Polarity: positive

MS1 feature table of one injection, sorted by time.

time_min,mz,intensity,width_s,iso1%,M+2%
13.97,125.967,1.5e1,6,-,-
13.97,101.965,6.1e0,5,-,-
13.98,163.987,1.3e1,5,-,-
13.99,101.070,3.2e1,7,-,-
13.99,137.970,1.9e1,4,-,-
13.99,111.522,6.5e1,39,-,-
13.99,564.541,1.6e1,4,-,-
13.99,522.484,1.3e1,5,-,-
14.00,182.971,8.2e1,13,-,-
14.00,270.104,2.4e1,3,-,-
14.00,582.585,1.3e1,7,-,-
14.00,128.954,9.9e0,6,-,-
14.02,141.957,2.8e1,5,-,-
14.02,550.530,1.9e1,3,-,-
14.02,101.505,1.3e1,13,-,-
14.02,185.994,1.0e1,6,-,-
14.02,155.973,8.1e0,5,-,-
14.03,570.456,1.6e1,7,-,-
14.03,648.676,1.4e1,6,-,-
14.03,147.948,9.1e0,5,-,-
14.04,100.012,2.5e1,2,-,-
14.04,113.970,1.9e1,6,-,-
14.04,295.886,6.0e0,5,-,-
14.04,460.384,4.1e0,3,-,-
14.05,270.099,2.6e1,4,-,-
14.05,438.397,2.3e1,5,-,-
14.05,137.983,1.2e1,4,-,-
14.05,682.118,6.1e0,5,-,-
14.06,483.269,4.2e1,4,-,-
14.06,537.190,2.6e1,6,-,-
14.06,256.922,1.2e1,5,-,-
14.06,541.536,8.1e0,6,-,-
14.06,527.421,6.1e0,4,-,-
14.07,312.275,7.0e1,6,-,-
14.07,138.985,1.6e1,5,-,-
14.07,624.673,1.2e1,6,-,-
14.07,571.473,1.0e1,5,-,-
14.09,145.959,3.0e1,4,-,-
14.09,138.981,2.1e1,4,-,-
14.09,114.075,1.0e1,6,-,-
14.09,101.972,8.4e0,3,-,-
14.09,426.433,6.1e0,4,-,-
14.10,110.018,3.2e1,11,-,-
14.10,117.966,2.0e1,7,-,-
14.10,484.262,1.2e1,8,-,-
14.10,452.418,2.5e1,3,-,-
14.10,144.992,1.8e1,9,-,-
14.11,541.424,4.9e0,4,-,-
14.12,115.970,2.7e1,6,-,-
14.12,478.445,2.6e1,4,-,-
14.12,579.201,1.3e1,6,-,-
14.12,655.646,5.1e0,5,-,-
14.13,183.962,1.6e1,4,-,-
14.14,279.235,5.6e1,3,-,-
14.14,145.960,4.0e1,9,-,-
14.15,165.992,2.7e1,6,-,-
14.15,448.260,2.6e1,4,-,-
14.16,243.892,4.3e1,8,-,-
14.16,443.324,2.5e1,5,-,-
14.16,101.079,1.8e1,4,-,-
14.16,312.266,7.8e1,10,-,-
14.16,541.186,4.9e1,7,-,-
14.16,440.421,1.9e1,8,-,-
14.16,553.554,1.3e1,4,-,-
14.16,609.644,8.1e0,7,-,-
14.17,562.544,2.0e1,4,-,-
14.17,590.569,1.7e1,4,-,-
14.17,965.560,1.5e1,5,-,-
14.17,560.513,1.3e1,5,-,-
14.18,270.100,2.8e1,5,-,-
14.19,447.257,9.4e1,21,-,-
14.19,417.248,1.1e1,4,-,-
14.19,619.412,1.1e1,4,-,-
14.21,110.022,2.9e1,4,-,-
14.21,154.973,2.7e1,6,-,-
14.21,112.515,3.4e1,5,-,-
14.21,113.966,1.9e1,5,-,-
14.21,178.997,1.6e1,5,-,-
14.21,588.551,1.4e1,8,-,-
14.22,466.280,2.7e1,5,-,-
14.22,482.498,1.9e1,4,-,-
14.22,574.504,1.6e1,4,-,-
14.23,182.972,8.0e1,4,-,-
14.23,223.998,6.0e1,11,-,-
14.23,158.971,2.2e1,3,-,-
14.24,113.015,3.4e1,4,-,-
14.24,110.019,2.6e1,9,-,-
14.24,101.068,2.0e1,5,-,-
14.24,114.015,1.2e1,5,-,-
14.25,143.967,6.6e1,5,-,-
14.25,112.523,3.3e1,5,-,-
14.25,313.245,1.4e1,4,-,-
14.25,507.515,1.1e1,4,-,-
14.26,483.273,3.8e1,4,-,-
14.27,678.657,1.1e1,4,-,-
14.27,582.584,2.0e1,5,-,-
14.27,488.391,1.8e1,5,-,-
14.27,615.402,1.6e1,3,-,-
14.28,186.986,4.2e1,5,-,-
14.28,594.590,2.4e1,5,-,-
